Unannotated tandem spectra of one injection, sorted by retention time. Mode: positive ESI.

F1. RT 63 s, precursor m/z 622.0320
622.0297:100 558.0137:4 541.0151:3 540.0036:19 477.9942:7 475.9924:5 455.9866:3 415.9710:2 413.9769:3 393.9691:4 351.9621:2 331.9547:4 290.9404:2 289.9501:3

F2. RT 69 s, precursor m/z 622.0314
622.0295:100 558.0168:4 541.0051:3 540.0070:14 477.9861:4 475.9908:4 455.9861:3 415.9720:3 413.9732:2 393.9733:5 351.9658:2 331.9577:3 289.9486:2 269.9467:2

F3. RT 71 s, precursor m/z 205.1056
170.0701:21 159.1000:10 146.0686:41 144.0883:34 143.0811:54 142.0760:21 132.0896:18 130.0752:15 119.0787:10 118.0756:100 117.0690:17 116.0663:7 115.0646:35 91.0635:7

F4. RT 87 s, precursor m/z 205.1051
188.0785:11 170.0685:22 159.1004:9 146.0696:56 144.0891:39 143.0812:67 142.0740:33 132.0889:28 130.0751:21 119.0778:8 118.0756:100 117.0694:31 115.0649:48 91.0644:9

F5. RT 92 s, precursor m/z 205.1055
188.0780:10 170.0681:20 159.1006:10 146.0693:53 144.0885:34 143.0819:61 142.0745:34 132.0895:25 130.0742:19 119.0787:10 118.0756:100 117.0686:29 115.0651:40 91.0645:8

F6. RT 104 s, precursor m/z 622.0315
622.0273:100 558.0149:4 540.0051:17 477.9905:6 475.9929:4 455.9888:3 415.9720:3 413.9818:3 393.9720:5 351.9674:2 331.9546:2 289.9466:2 274.9346:1 269.9373:2

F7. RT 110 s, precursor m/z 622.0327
622.0295:100 558.0182:6 540.0044:14 477.9889:4 475.9922:4 455.9892:5 415.9746:3 413.9826:3 393.9711:4 351.9631:2 331.9580:3 290.9349:2 289.9528:2 269.9438:3

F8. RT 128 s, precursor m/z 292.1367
189.0838:15 188.0783:100 170.0709:9 159.0996:12 147.0722:8 146.0697:59 144.0885:20 136.0860:11 132.0919:5 130.0757:5 119.0612:9 118.0763:12 91.0638:5

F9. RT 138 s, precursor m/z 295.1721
137.0879:9 136.0857:100 120.0681:4 119.0599:49 118.0751:6 110.0827:2 107.0597:4 92.0694:2 91.0653:21

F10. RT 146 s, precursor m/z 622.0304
622.0308:100 558.0148:8 540.0042:18 477.9914:7 475.9980:5 455.9901:3 415.9745:3 413.9766:3 393.9754:4 331.9582:6 290.9364:3 289.9505:3 269.9420:2 129.1101:3

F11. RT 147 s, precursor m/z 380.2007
375.1830:33 358.1532:6 316.1811:11 315.1835:47 273.1474:17 272.1408:100 255.1150:20 227.1233:18 213.0990:9 200.1596:12 183.1343:14 155.0898:9 127.0958:6 112.0970:10

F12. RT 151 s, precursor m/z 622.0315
622.0305:100 558.0182:5 540.0071:17 477.9915:5 475.9895:4 455.9911:4 415.9730:2 413.9760:2 393.9742:6 373.9679:2 331.9578:3 289.9539:2 226.1265:2 171.0837:3

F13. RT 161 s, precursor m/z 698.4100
529.3060:9 528.3041:17 383.2304:13 365.2217:7 318.1704:40 313.1992:17 312.1966:100 294.1867:23 268.1725:17 218.1272:7 217.1260:55 211.1519:42 183.1579:23 171.1178:7

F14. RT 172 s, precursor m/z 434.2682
353.2229:16 315.2088:21 297.1960:26 263.1433:23 256.1730:14 247.1193:29 245.1389:26 244.1354:100 217.1402:21 216.1415:42 169.1305:16 147.0846:25 129.1134:46 120.0907:20

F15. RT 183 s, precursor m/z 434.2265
337.1568:21 302.1563:16 289.1651:16 263.1446:100 251.1597:19 244.1361:15 235.1256:18 234.1336:19 226.1269:42 207.1554:23 176.1266:29 129.1126:60 120.0901:28 110.0822:90

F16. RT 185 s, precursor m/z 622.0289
622.0294:100 558.0184:5 541.0072:2 540.0071:16 477.9906:5 475.9931:5 455.9914:3 415.9736:4 413.9814:3 393.9741:5 351.9649:3 331.9613:3 290.9338:2 269.9387:2

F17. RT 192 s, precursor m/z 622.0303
622.0298:100 558.0147:6 540.0059:17 477.9922:6 475.9954:4 455.9883:4 413.9733:4 393.9729:4 331.9581:3 326.2083:4 280.1694:3 229.1594:4 211.1485:4 197.1383:4

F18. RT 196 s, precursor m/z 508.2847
484.2894:10 365.2192:22 337.2275:35 252.1388:17 244.1700:34 240.1751:11 233.1349:13 230.1655:14 229.1616:100 217.1393:33 183.1564:28 155.0915:25 136.0851:42 120.0891:12

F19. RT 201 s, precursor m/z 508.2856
365.2206:23 337.2262:37 261.1272:11 252.1420:11 249.1657:11 244.1708:31 240.1754:10 233.1348:10 230.1634:19 229.1613:100 217.1411:21 183.1578:15 155.0912:20 136.0849:36

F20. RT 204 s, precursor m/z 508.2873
365.2211:48 338.2285:19 337.2263:100 261.1302:18 252.1405:44 244.1717:81 240.1757:23 233.1360:32 229.1609:27 217.1402:61 183.1577:36 155.0904:56 136.0849:57 120.0904:23

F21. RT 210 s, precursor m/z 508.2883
484.2923:15 365.2232:41 338.2294:15 337.2273:100 261.1299:18 252.1420:35 245.1411:19 244.1713:79 240.1780:27 233.1339:34 217.1406:52 183.1573:29 155.0905:49 136.0851:48

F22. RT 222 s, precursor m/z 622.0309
622.0309:100 558.0140:5 540.0062:17 477.9907:5 475.9925:5 455.9868:4 415.9712:3 393.9721:5 331.9598:4 326.2122:4 318.1847:3 289.9475:3 263.1480:2 233.1703:3

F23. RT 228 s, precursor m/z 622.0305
622.0296:100 558.0147:4 540.0065:16 477.9925:6 475.9916:5 455.9868:3 415.9732:2 413.9804:3 393.9737:5 318.1838:5 289.9512:3 261.1651:2 233.1700:3 189.0945:3

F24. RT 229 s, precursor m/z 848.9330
685.3386:3 684.3433:9 530.7858:4 488.2503:4 475.2171:5 474.2109:15 446.2152:3 363.1760:4 346.1538:6 342.1896:14 341.1861:100 245.1353:5 244.1354:30 120.0893:3

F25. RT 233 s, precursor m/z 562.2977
537.2921:12 536.2846:22 389.2191:17 373.2245:20 326.1754:19 264.1477:16 263.1440:100 245.1339:12 226.1592:37 217.1403:18 209.0991:12 169.1414:12 129.1112:22 120.0913:35

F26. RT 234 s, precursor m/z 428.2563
398.2485:9 397.2456:53 395.2627:15 369.2502:21 299.1834:15 298.1808:100 297.2038:9 296.2013:52 280.1710:21 263.1448:46 199.1163:45 197.1364:50 171.1224:29 169.1425:25

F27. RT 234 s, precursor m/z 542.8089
397.2439:8 361.1994:11 360.1959:40 331.1663:7 298.1831:13 296.2000:20 264.1464:14 263.1457:100 230.1218:22 226.1627:7 213.0979:6 197.1362:28 195.1089:5 169.1405:18

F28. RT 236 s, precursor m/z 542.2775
397.2469:6 361.1992:12 360.1946:45 331.1673:6 298.1814:13 297.2010:6 296.2017:22 264.1462:17 263.1445:100 230.1206:16 197.1365:24 169.1413:16 129.1110:6 119.0915:5

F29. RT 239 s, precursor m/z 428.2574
398.2488:15 397.2463:72 379.2396:13 369.2577:18 299.1848:20 298.1823:100 297.2063:14 296.2030:36 280.1699:28 263.1442:54 199.1157:57 197.1358:61 171.1236:28 169.1425:29

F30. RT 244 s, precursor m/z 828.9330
673.3370:12 645.3411:7 526.2706:10 436.2509:7 435.2100:7 434.2038:26 406.2119:7 395.2326:9 342.1882:14 341.1867:100 323.1789:9 244.1366:37 226.1261:24 209.0998:10

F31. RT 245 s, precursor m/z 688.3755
573.3110:13 438.2069:10 437.2038:55 410.2303:12 409.2102:69 339.1439:18 338.1386:91 310.2129:11 263.1441:16 255.1037:17 241.0872:12 197.1340:35 169.1420:100 155.0920:15

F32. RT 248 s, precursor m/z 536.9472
326.1725:22 264.1513:13 263.1443:100 258.1520:12 245.1340:20 240.1405:19 226.1603:46 217.1407:30 197.1369:13 195.1184:13 169.1430:17 136.0851:13 129.1119:43 120.0908:24

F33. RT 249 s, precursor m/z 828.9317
673.3369:11 645.3445:6 526.2716:10 436.2560:7 434.2046:22 406.2102:9 395.2309:10 342.1872:15 341.1866:100 323.1788:7 245.1370:6 244.1360:34 226.1259:23 209.0992:9

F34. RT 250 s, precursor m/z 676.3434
389.2232:6 376.1705:15 326.1749:10 264.1474:15 263.1441:100 245.1365:8 229.1090:10 226.1601:26 217.1398:10 209.0990:7 201.1147:7 169.1395:7 129.1128:6 120.0916:7

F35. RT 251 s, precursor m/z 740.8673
714.3779:6 633.3441:6 389.2186:7 326.1784:8 264.1462:14 263.1447:100 261.0984:8 245.1347:10 233.1022:20 226.1595:25 218.1438:6 217.1396:31 185.0989:13 167.0912:10

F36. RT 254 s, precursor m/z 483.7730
409.2100:27 395.2675:37 393.2531:16 381.2150:26 360.1943:49 310.1449:30 296.2025:78 292.1332:18 264.1443:16 263.1440:100 198.1385:10 197.1363:66 169.1415:58 140.0808:11

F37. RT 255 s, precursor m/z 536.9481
389.2035:18 326.1751:19 306.2210:16 263.1440:100 245.1329:25 240.1408:21 226.1623:60 217.1397:34 197.1363:17 181.1126:13 169.1410:19 136.0843:14 129.1125:32 120.0911:17

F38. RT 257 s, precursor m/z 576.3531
410.2526:21 405.2320:40 404.7307:78 391.2332:34 390.7358:100 356.2025:23 342.7086:21 342.2103:49 331.2012:27 313.7001:16 231.1765:32 211.1511:20 183.1578:27 155.0891:27

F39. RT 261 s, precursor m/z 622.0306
622.0298:100 558.0173:5 540.0063:18 477.9921:6 475.9945:5 455.9889:6 415.9719:2 413.9795:4 393.9726:5 333.9521:2 331.9586:2 289.9522:2 274.9381:2 269.9467:3

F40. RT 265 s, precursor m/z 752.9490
751.4343:4 638.3505:5 537.3043:3 409.2455:4 362.1995:4 361.1984:20 360.1953:100 308.2027:5 296.2003:3 264.1475:8 263.1447:63 211.1520:5 197.1376:4 195.1208:3

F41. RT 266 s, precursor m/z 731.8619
714.3826:6 409.2140:6 389.2250:5 360.1968:5 340.1384:10 326.1766:7 264.1487:14 263.1451:100 245.1270:9 226.1603:40 217.1390:19 209.0993:9 197.1337:5 169.1400:6

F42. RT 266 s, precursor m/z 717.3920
584.3254:13 583.3234:32 508.2744:29 480.2809:11 455.2668:18 410.2109:15 409.2099:60 381.2157:32 342.1844:18 310.1433:26 296.2016:12 292.1352:11 245.1200:100 169.1419:18

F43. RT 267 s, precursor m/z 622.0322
622.0293:100 558.0148:5 541.0076:2 540.0046:15 477.9941:6 475.9951:4 455.9915:3 415.9726:3 413.9797:2 393.9713:5 373.9677:2 351.9626:2 331.9616:3 290.9336:2

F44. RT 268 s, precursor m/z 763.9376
708.4023:3 707.8991:7 707.3936:9 537.3079:3 527.8009:3 382.1784:3 361.1982:22 360.1945:100 308.2019:4 264.1479:8 263.1441:52 211.1521:9 195.1170:3 183.1573:7

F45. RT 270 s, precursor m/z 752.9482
751.4380:3 638.3558:3 409.2460:3 362.1983:3 361.1981:19 360.1959:100 308.2034:4 296.2021:3 264.1480:9 263.1450:60 211.1520:4 197.1364:4 195.1208:3 183.1572:2

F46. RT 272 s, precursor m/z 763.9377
708.3972:4 707.9002:6 707.3984:11 382.1747:4 362.2022:3 361.1997:25 360.1958:100 308.1977:3 264.1472:6 263.1453:49 211.1512:12 197.1360:3 183.1571:7 126.0679:3

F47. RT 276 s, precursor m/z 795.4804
441.3074:40 439.2588:32 421.2449:35 393.2506:51 326.1751:66 308.1661:44 280.1726:73 231.1768:100 227.1087:46 211.1520:77 209.0993:48 199.1137:54 197.1353:33 183.1566:52

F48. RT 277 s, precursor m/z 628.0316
510.8070:12 421.1757:24 326.1721:11 293.1383:12 292.1339:100 275.1109:21 258.1092:15 231.1770:35 211.1518:12 197.1367:18 181.1061:49 169.1419:21 137.0908:12 136.0858:75

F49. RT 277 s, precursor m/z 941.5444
730.3769:11 617.2933:11 441.3079:27 422.1747:16 421.1741:62 293.1346:16 292.1341:100 275.1089:19 231.1765:20 211.1514:15 197.1365:16 181.1038:23 169.1417:12 136.0848:39

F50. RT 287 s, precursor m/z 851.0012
607.3089:11 550.2878:24 441.3083:30 438.2067:22 437.2057:100 410.2154:14 409.2103:53 338.1400:51 324.2322:14 231.1777:44 211.1520:26 197.1359:12 183.1575:17 169.1419:44

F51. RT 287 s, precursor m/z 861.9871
861.9896:93 550.2882:35 441.3088:40 438.2050:23 437.2035:100 410.2142:16 409.2097:72 338.1401:60 324.2311:17 231.1765:64 211.1533:28 197.1353:20 183.1575:24 169.1420:52

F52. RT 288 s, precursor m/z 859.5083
607.3085:12 550.2865:31 441.3088:32 438.2063:20 437.2045:100 410.2152:14 409.2110:52 338.1387:44 324.2313:17 231.1769:59 211.1525:27 197.1354:19 183.1567:22 169.1416:48

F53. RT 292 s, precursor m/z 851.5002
550.2832:33 441.3063:32 438.2066:24 437.2030:100 410.2156:20 409.2101:62 367.2390:12 338.1382:63 324.2302:13 231.1769:49 211.1511:35 197.1369:13 183.1574:17 169.1415:49

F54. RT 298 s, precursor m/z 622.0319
622.0299:100 558.0161:5 540.0050:19 477.9922:6 475.9973:5 455.9906:5 415.9712:3 413.9790:3 393.9734:4 351.9662:3 331.9597:3 329.9659:2 289.9485:3 189.0951:4

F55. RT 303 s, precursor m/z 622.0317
622.0295:100 558.0167:4 541.0097:2 540.0045:16 477.9914:6 475.9937:4 457.9823:2 455.9866:5 415.9726:2 413.9733:4 393.9712:5 351.9606:3 331.9588:3 269.9434:2

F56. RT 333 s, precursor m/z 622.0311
622.0309:100 558.0151:5 540.0043:14 477.9903:5 475.9948:3 455.9873:4 415.9738:2 413.9825:2 393.9731:4 373.9700:2 351.9655:2 331.9554:3 291.9429:2 287.9556:2

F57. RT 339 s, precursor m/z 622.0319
622.0296:100 558.0201:6 541.0110:2 540.0045:12 477.9928:6 475.9927:5 455.9871:4 415.9716:2 413.9775:3 393.9708:5 351.9635:3 331.9597:3 289.9483:2 245.9435:2

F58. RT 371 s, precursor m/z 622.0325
622.0287:100 558.0143:6 540.0070:17 477.9876:7 475.9938:8 455.9840:3 413.9734:3 393.9715:6 351.9609:3 331.9577:3 311.9491:2 289.9520:3 287.9528:3 269.9412:2

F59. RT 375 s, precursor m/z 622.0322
622.0300:100 558.0153:6 540.0050:18 477.9904:6 475.9922:4 455.9871:4 415.9701:2 413.9785:3 395.9681:2 393.9735:6 351.9643:2 331.9558:3 329.9595:2 287.9540:2

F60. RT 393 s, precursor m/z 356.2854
356.2812:3 311.2811:23 310.2785:100 170.0895:2 143.0960:2 142.0945:27 124.0852:2 98.0699:3 96.0914:11

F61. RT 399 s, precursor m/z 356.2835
356.2844:8 311.2806:27 310.2788:100 143.0994:4 142.0959:43 124.0845:8 96.0902:6

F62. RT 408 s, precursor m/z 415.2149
151.0826:3 134.0795:11 133.0759:100 107.0971:6 105.0799:12

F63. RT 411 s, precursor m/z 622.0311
622.0308:100 558.0173:5 541.0128:2 540.0055:18 477.9894:6 476.0041:3 455.9866:2 415.9720:2 413.9811:3 393.9727:5 351.9619:2 331.9564:3 290.9285:2 289.9477:4

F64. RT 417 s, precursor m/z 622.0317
622.0290:100 558.0195:4 540.0037:14 477.9878:5 475.9952:4 455.9885:5 415.9716:3 413.9779:3 393.9723:5 351.9646:2 331.9539:2 289.9472:2 287.9537:3 125.9996:2

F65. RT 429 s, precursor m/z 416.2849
416.2835:11 372.2800:4 371.2803:24 370.2797:100 322.2764:5 203.0991:5 202.0958:27 184.0856:10 182.0886:12 154.0934:11 136.0844:10 128.0811:5 108.0919:4

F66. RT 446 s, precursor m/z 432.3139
432.3123:9 388.3146:3 387.3109:24 386.3074:100 264.1309:3 246.1186:8 219.1267:7 218.1244:56 200.1145:14 173.1237:3 172.1207:19

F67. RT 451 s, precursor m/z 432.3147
432.3128:11 388.3133:3 387.3101:24 386.3081:100 264.1284:3 246.1182:9 219.1285:7 218.1245:49 201.1174:2 200.1145:10 173.1243:2 172.1210:15

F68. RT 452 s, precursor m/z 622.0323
622.0283:100 558.0149:4 541.0045:2 540.0028:16 477.9909:7 475.9911:5 455.9864:4 415.9693:3 413.9772:2 411.9811:2 393.9733:5 351.9625:2 331.9567:2 289.9487:3

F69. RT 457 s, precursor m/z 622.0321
622.0282:100 558.0155:5 541.0070:2 540.0048:16 477.9890:6 475.9923:4 455.9891:3 415.9748:2 413.9817:2 393.9715:5 351.9615:3 331.9592:3 290.9335:2 289.9476:3

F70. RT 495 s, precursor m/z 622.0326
622.0286:100 620.4456:2 619.4312:3 558.0142:5 541.0129:2 540.0048:15 477.9903:7 475.9892:3 455.9899:3 415.9717:3 393.9713:4 351.9665:3 331.9574:2 287.9564:2

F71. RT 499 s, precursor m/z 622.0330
622.0273:100 619.4299:2 558.0142:6 540.0045:15 477.9904:7 475.9924:3 455.9884:5 415.9703:3 393.9718:5 351.9659:2 331.9582:4 329.9619:2 289.9453:3 269.9416:2

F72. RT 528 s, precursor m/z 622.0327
622.0297:100 558.0171:5 541.0084:2 540.0038:16 477.9918:6 475.9885:5 455.9900:3 415.9755:2 413.9796:3 393.9772:4 351.9588:3 331.9559:2 289.9467:3 287.9533:2

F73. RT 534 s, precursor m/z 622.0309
622.0285:100 558.0142:4 540.0067:19 477.9900:6 475.9945:5 455.9879:4 415.9745:3 413.9809:3 393.9728:4 351.9651:2 331.9573:3 289.9507:2 269.9448:2 243.9475:2

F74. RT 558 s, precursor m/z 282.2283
282.2264:100 212.1448:2 211.1421:15 210.1351:9 170.1005:2 135.1102:5 134.1059:57 133.0978:1 106.0752:3

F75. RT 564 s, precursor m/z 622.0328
622.0285:100 558.0202:6 540.0050:14 477.9902:6 475.9929:5 455.9824:5 415.9738:4 413.9756:2 393.9712:6 351.9655:2 331.9565:4 290.9319:2 289.9519:3 287.9571:3

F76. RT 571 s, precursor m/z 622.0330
622.0294:100 558.0169:4 541.0108:2 540.0037:15 477.9918:5 475.9923:5 455.9910:4 415.9779:2 413.9780:3 393.9734:4 331.9607:2 329.9612:2 290.9351:2 289.9533:2

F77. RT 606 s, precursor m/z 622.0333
622.0297:100 620.0949:19 619.0946:28 558.0164:6 540.0049:16 477.9927:7 475.9960:4 455.9875:4 415.9769:2 413.9771:3 393.9697:5 351.9570:3 331.9536:6 247.9372:2

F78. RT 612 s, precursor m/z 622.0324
622.0283:100 619.0898:2 558.0164:6 541.0078:1 540.0039:16 477.9915:7 475.9911:4 455.9876:3 415.9703:3 413.9776:3 393.9696:5 351.9622:3 331.9607:2 289.9500:3

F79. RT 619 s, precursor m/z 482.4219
482.4174:35 437.4190:31 436.4135:100 230.1441:10 212.1331:16 184.1410:24 166.1313:7 138.1360:13 128.0815:5

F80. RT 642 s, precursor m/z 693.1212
693.1158:100 420.9960:2 419.0042:2 417.0365:3 416.0381:2 415.0384:2 402.9822:4 401.9855:3 357.0641:2 301.0658:3 281.0546:2 225.0585:3 223.0710:2 167.0638:2

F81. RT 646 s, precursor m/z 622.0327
622.0292:100 558.0142:5 541.0079:2 540.0045:14 477.9892:6 475.9893:4 455.9899:3 415.9784:2 413.9801:3 393.9719:5 331.9561:2 290.9369:2 289.9496:2 287.9501:2

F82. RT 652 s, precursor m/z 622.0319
622.0294:100 558.0167:6 541.0020:2 540.0057:14 477.9887:5 475.9990:3 457.9811:2 455.9886:4 415.9742:3 413.9838:4 393.9735:5 351.9699:2 331.9570:3 269.9388:2

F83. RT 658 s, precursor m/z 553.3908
553.3889:100 551.3803:4

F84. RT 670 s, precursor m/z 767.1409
767.1352:100 491.0540:10 475.9988:6 420.9940:15 420.0016:8 418.9974:8 402.9852:10 401.9843:9 400.9869:9 357.0723:8 356.0706:6 355.0740:7 301.0656:6 299.0662:10

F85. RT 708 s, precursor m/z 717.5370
588.4418:5 587.4403:16 586.4387:48 532.3796:6 531.3767:32 530.3742:100 476.3227:4 475.3144:31 474.3131:93 419.2535:9 418.2528:22 362.1928:8

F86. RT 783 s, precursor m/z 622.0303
622.0298:100 558.0159:7 541.0024:3 540.0079:16 477.9911:6 475.9949:7 455.9916:6 415.9709:3 413.9791:4 393.9751:7 351.9619:4 331.9583:5 289.9512:3 287.9529:3

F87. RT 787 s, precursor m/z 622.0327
622.0285:100 558.0181:6 540.0031:21 477.9870:7 475.9901:5 455.9843:5 393.9741:5 331.9560:3 291.9359:3 287.9534:3

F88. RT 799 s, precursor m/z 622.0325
622.0293:100 558.0166:5 541.0064:2 540.0048:17 477.9898:6 475.9923:5 455.9875:5 415.9755:2 413.9753:3 393.9731:4 351.9654:3 331.9567:3 274.9386:2 126.0019:2

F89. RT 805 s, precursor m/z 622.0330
622.0291:100 558.0154:5 541.0038:2 540.0054:15 477.9907:6 475.9980:4 457.9807:2 455.9877:5 415.9717:3 413.9819:3 393.9734:5 351.9612:2 331.9571:3 289.9467:2

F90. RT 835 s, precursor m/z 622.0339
622.0285:100 558.0147:5 541.0064:2 540.0040:15 477.9891:5 475.9920:4 455.9896:3 415.9742:3 413.9792:3 393.9728:4 351.9603:2 331.9562:3 289.9482:2 274.9378:2

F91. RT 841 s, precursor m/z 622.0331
622.0324:100 558.0171:4 541.0043:2 540.0075:13 477.9929:6 475.9936:3 455.9893:4 415.9790:2 413.9779:3 393.9740:5 351.9681:2 331.9599:2 329.9616:1 245.9451:2

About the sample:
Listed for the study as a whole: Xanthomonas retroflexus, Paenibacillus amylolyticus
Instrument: microTOF LC
Study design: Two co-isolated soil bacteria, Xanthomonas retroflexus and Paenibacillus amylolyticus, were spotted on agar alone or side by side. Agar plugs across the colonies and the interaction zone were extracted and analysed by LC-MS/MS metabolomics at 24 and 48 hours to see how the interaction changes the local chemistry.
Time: 24 h
Medium: 50% tryptic soy agar
Extract: pooled methanol, butanol and ethyl acetate
Data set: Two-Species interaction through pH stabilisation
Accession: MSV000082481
